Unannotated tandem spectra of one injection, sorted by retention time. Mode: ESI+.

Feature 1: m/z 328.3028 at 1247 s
62.0600|100,
67.0536|5,
69.0689|7,
71.0857|41,
81.0696|14,
83.0858|10,
85.1015|29,
95.0850|25,
97.1021|10,
109.1015|12,
111.1154|4,
123.1164|4,
310.3091|19,
311.2957|31,
312.2936|8

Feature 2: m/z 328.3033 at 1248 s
62.0599|100,
63.0618|6,
67.0533|5,
69.0710|7,
71.0856|34,
81.0696|17,
83.0851|11,
85.1009|29,
86.1015|4,
95.0859|23,
97.1023|10,
99.1166|5,
109.0999|11,
111.1188|6,
123.1187|5,
310.3057|23,
311.2944|30,
312.3000|5

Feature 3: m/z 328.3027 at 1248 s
57.0729|9,
62.0601|100,
63.0616|3,
67.0546|10,
69.0710|7,
71.0849|39,
81.0703|21,
83.0853|11,
85.1005|41,
86.1014|5,
95.0862|31,
97.1038|7,
99.1133|4,
109.1003|14,
110.1059|3,
111.1182|4,
123.1171|5,
310.3084|30,
311.2957|34,
312.3035|9

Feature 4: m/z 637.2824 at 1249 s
315.1929|9,
473.3184|7,
508.3986|9,
525.1762|11,
581.2510|100,
581.3737|12,
582.2442|38,
583.2557|13,
619.3439|9,
621.5395|7

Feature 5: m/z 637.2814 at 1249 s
393.0921|13,
570.5353|7,
581.2443|100,
582.2454|30

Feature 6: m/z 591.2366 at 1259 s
589.2464|100

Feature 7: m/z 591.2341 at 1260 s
173.1064|49,
559.3576|45,
589.2507|100

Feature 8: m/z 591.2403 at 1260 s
283.2002|42,
293.1819|41,
313.2769|36,
589.2771|100

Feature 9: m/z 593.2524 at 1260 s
533.2450|9,
579.1996|8,
591.2555|100,
591.3725|17

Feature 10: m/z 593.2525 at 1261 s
373.2022|7,
471.7265|6,
533.2580|9,
565.2473|6,
590.4170|8,
591.2661|100,
591.4362|11

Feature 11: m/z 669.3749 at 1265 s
203.0691|8,
207.0804|4,
221.0975|7,
259.1275|8,
315.1945|100,
316.1973|27,
317.1905|8,
319.1910|14,
320.1947|5,
337.1992|6,
345.1696|9,
525.2902|4,
633.3752|20,
634.3891|11,
635.3716|6,
651.3838|22,
651.4655|11,
652.3890|17,
652.4978|4,
653.4326|5,
653.5380|4

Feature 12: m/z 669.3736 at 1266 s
165.0724|5,
203.0627|5,
203.1052|6,
204.0902|4,
217.0953|6,
231.1383|4,
245.1129|4,
246.1351|4,
259.1291|6,
259.1688|6,
313.1694|5,
314.1826|4,
315.1940|100,
316.2011|22,
317.2542|6,
319.1902|8,
333.2012|4,
539.2533|4,
633.3832|20,
634.3789|14,
634.4738|9,
650.3832|4,
651.3867|24,
651.4912|7,
652.4078|8,
653.2815|5,
654.4221|4

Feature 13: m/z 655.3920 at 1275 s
95.0640|5,
177.2279|6,
203.0625|4,
221.0807|10,
245.1471|5,
273.1855|5,
287.2085|12,
288.2000|5,
305.2120|26,
306.2090|9,
315.1965|100,
316.1992|24,
323.2382|6,
369.1547|5,
437.1886|5,
457.2005|5,
593.4141|6,
594.4175|6,
594.4815|6,
619.4022|12,
619.5842|4,
620.4013|9,
637.4041|16,
638.3901|5

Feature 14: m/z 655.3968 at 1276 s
105.1029|15,
109.0987|9,
203.0678|6,
218.0875|5,
245.1497|8,
259.1340|5,
259.2133|6,
260.1425|6,
261.2172|10,
287.2070|14,
288.1998|8,
305.2099|46,
306.2106|14,
313.1785|8,
315.1918|100,
316.1947|29,
317.2469|5,
323.2161|10,
331.2339|5,
434.6890|5,
593.4105|19,
593.4769|6,
594.4031|8,
619.3989|21,
619.4830|12,
619.5526|6,
620.3091|6,
620.3843|15,
621.4043|9,
637.3990|12,
638.4162|8,
638.4706|6,
653.4510|6

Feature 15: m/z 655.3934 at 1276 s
189.1513|5,
204.0744|6,
221.0876|7,
259.1325|7,
261.2201|6,
287.2121|16,
288.2119|5,
305.2087|47,
306.2194|5,
315.1932|100,
316.1996|27,
323.1980|4,
333.2069|6,
593.4115|5,
594.3887|5,
594.4588|7,
602.4249|5,
619.4054|20,
619.4869|8,
620.3896|10,
637.4286|10,
638.4138|10

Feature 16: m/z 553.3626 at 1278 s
81.0696|14,
95.0838|21,
107.0869|18,
109.0989|11,
121.1081|10,
147.1171|10,
175.1409|7,
203.1792|100,
204.1795|14,
221.0827|9,
223.0549|7,
307.2379|5,
333.2067|12

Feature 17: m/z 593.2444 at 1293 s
101.0687|55,
533.2693|100

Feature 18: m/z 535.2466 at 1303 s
507.2986|100

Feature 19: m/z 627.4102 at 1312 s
149.1006|13,
157.0956|5,
201.1542|5,
203.1508|6,
221.0854|10,
221.1212|6,
259.2081|5,
277.2172|100,
278.2246|18,
279.2431|5,
333.2022|40,
334.2070|12,
351.2112|6

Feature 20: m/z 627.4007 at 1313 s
93.0698|4,
111.1178|8,
149.0967|4,
152.1201|4,
221.0846|9,
222.0858|4,
259.2040|11,
277.2160|100,
278.2176|14,
333.2108|18,
334.2118|5,
351.1803|4,
351.2208|5

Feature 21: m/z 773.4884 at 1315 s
131.0872|6,
135.1171|7,
189.1353|6,
229.1758|6,
257.1998|5,
259.1989|20,
260.2044|6,
261.2133|7,
311.3103|7,
333.2475|14,
335.2566|44,
336.2776|6,
349.2307|7,
351.2509|13,
385.2692|6,
403.2500|7,
421.2532|9,
423.3168|5,
441.2708|8,
449.2811|5,
495.3087|6,
509.5583|6,
543.3715|8,
593.4550|7,
611.4589|100,
612.4703|41,
613.4656|7,
638.5551|5,
697.1292|5,
719.5157|6,
737.5081|7,
755.5001|6,
756.5007|5

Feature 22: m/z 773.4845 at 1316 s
133.1133|5,
135.1335|4,
147.1206|6,
149.1237|4,
171.1285|6,
177.1525|5,
241.1921|5,
259.2047|18,
260.2063|9,
285.2094|4,
333.2513|12,
334.2367|7,
335.2563|23,
336.2514|8,
351.2547|7,
353.3068|4,
367.2287|5,
385.2372|4,
395.2822|4,
403.1956|4,
403.2626|5,
404.2401|4,
421.2595|6,
537.3918|4,
538.2281|4,
594.4482|5,
609.4586|8,
611.4638|100,
612.4724|42,
613.4697|9,
634.2898|4,
737.5023|6,
738.4568|4,
755.4806|4,
755.5935|5,
756.5466|6

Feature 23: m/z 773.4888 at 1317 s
121.1003|5,
131.0809|5,
135.1194|4,
147.1143|3,
164.1603|3,
165.0821|3,
172.1189|3,
175.1415|3,
241.1894|8,
259.2108|20,
260.2090|6,
261.2198|6,
269.1300|4,
280.2074|3,
283.2319|3,
314.1665|3,
315.2308|3,
333.2417|20,
335.2532|29,
336.2623|6,
351.2805|6,
393.3220|4,
421.2684|4,
459.3087|4,
530.3478|4,
593.4603|6,
609.4496|3,
611.4637|100,
612.4698|34,
613.4673|6,
720.4900|4,
755.5126|6,
756.5828|4

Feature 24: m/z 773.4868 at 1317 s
69.0747|3,
105.0678|5,
107.0835|4,
109.1086|3,
121.1028|6,
123.1191|4,
133.1326|3,
161.1478|4,
171.1027|4,
241.1889|7,
243.2117|3,
259.2050|27,
260.2098|5,
261.2243|8,
307.2100|4,
333.2417|15,
334.2361|8,
335.2528|31,
336.2562|6,
337.2603|7,
349.2330|3,
351.2521|4,
385.2308|3,
421.2612|6,
441.2639|3,
593.4514|5,
609.4348|3,
611.4694|100,
612.4654|46,
613.4850|11,
614.4896|4,
719.4736|3,
737.4625|3,
737.5172|7,
755.5342|8,
756.5770|4

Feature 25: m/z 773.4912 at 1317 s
81.0677|3,
135.1200|5,
147.1142|4,
149.1255|7,
161.0935|4,
177.1219|3,
241.1966|9,
257.1866|5,
259.2060|26,
260.2108|7,
261.2205|8,
262.2211|4,
295.2113|4,
333.2416|19,
334.2504|4,
335.2572|32,
336.2841|4,
351.2581|5,
393.2785|4,
403.2602|6,
404.2870|3,
421.3120|7,
520.4767|4,
593.4506|7,
593.5458|4,
609.4456|5,
611.4625|100,
612.4702|41,
613.4843|9,
613.6171|4,
615.1617|3,
635.4496|4,
648.5145|3,
719.4669|4,
738.4962|8,
755.4957|9

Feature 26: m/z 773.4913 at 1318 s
80.0139|3,
95.0866|4,
107.0865|3,
123.1168|4,
135.1149|7,
161.1326|4,
173.1332|4,
205.1942|3,
241.2003|5,
257.1920|5,
259.1989|9,
260.2040|4,
261.2131|6,
333.2443|16,
334.2340|4,
335.2513|31,
336.2581|7,
351.2515|6,
367.2213|4,
386.2368|4,
421.2581|9,
421.3207|5,
459.2844|3,
593.4443|5,
594.4611|3,
609.4505|6,
611.4631|100,
612.4622|44,
612.6328|5,
613.4645|10,
623.4394|4,
719.4749|5,
737.4767|5,
755.5156|6,
756.4890|6,
756.5776|3

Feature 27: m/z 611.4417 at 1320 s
93.0666|13,
95.0851|31,
109.1234|14,
121.1018|34,
123.1162|19,
133.0850|17,
135.0911|17,
135.1209|19,
147.1151|29,
149.1304|27,
159.1225|15,
161.1279|23,
175.1492|21,
229.1832|13,
231.2102|15,
241.1987|14,
259.2042|64,
260.2064|15,
261.2201|44,
261.2706|18,
263.2430|14,
333.2437|60,
334.2371|27,
335.2584|100,
336.2664|31,
367.3673|14,
381.2464|16,
427.3080|18,
429.3420|14,
501.3395|21,
502.4452|14,
511.4327|17,
519.4260|26,
524.3798|16,
593.4653|33,
594.4485|19

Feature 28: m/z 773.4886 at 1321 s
241.1940|4,
259.2050|19,
261.2208|5,
333.2389|16,
334.2439|3,
335.2580|25,
336.2610|5,
351.2537|3,
421.2598|5,
593.4537|4,
611.4672|100,
612.4675|37,
613.4706|9,
613.5458|4,
737.4917|4,
755.5075|6

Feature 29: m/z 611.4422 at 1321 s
67.0549|16,
79.0538|13,
81.0685|38,
95.0842|19,
133.1046|19,
137.1309|14,
145.0979|23,
147.1175|15,
149.1511|19,
159.1152|21,
205.2103|15,
231.2083|16,
241.1965|23,
259.2076|74,
260.2107|23,
261.2171|40,
275.9454|14,
281.2472|17,
309.2351|14,
333.2382|78,
334.2495|16,
335.2605|100,
336.2519|26,
351.2484|14,
382.3074|14,
385.2757|15,
430.3227|14,
519.4249|14,
538.4265|13,
593.4576|50,
594.4620|22,
609.4150|14

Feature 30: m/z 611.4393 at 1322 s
67.0512|17,
81.0702|20,
95.0822|12,
109.1059|12,
121.1040|18,
131.1058|16,
133.1025|13,
135.1131|18,
145.1019|17,
147.1164|12,
149.1291|21,
159.1154|21,
173.1336|17,
175.1540|14,
231.2103|20,
231.2490|20,
241.1934|25,
255.2103|12,
257.2248|14,
259.2044|52,
260.2093|16,
261.2201|23,
262.2220|14,
273.2111|12,
333.2454|50,
333.3254|18,
335.2562|100,
335.3278|15,
336.2578|21,
354.2795|18,
519.4125|17,
520.4912|15,
537.4120|16,
593.4442|26,
594.4574|25,
595.4573|15

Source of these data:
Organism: Eremophila complanata
Acquired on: micrOTOF-Q II
This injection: material: leaf extract; phylogenetic clade: h14; setting: eremean
Project: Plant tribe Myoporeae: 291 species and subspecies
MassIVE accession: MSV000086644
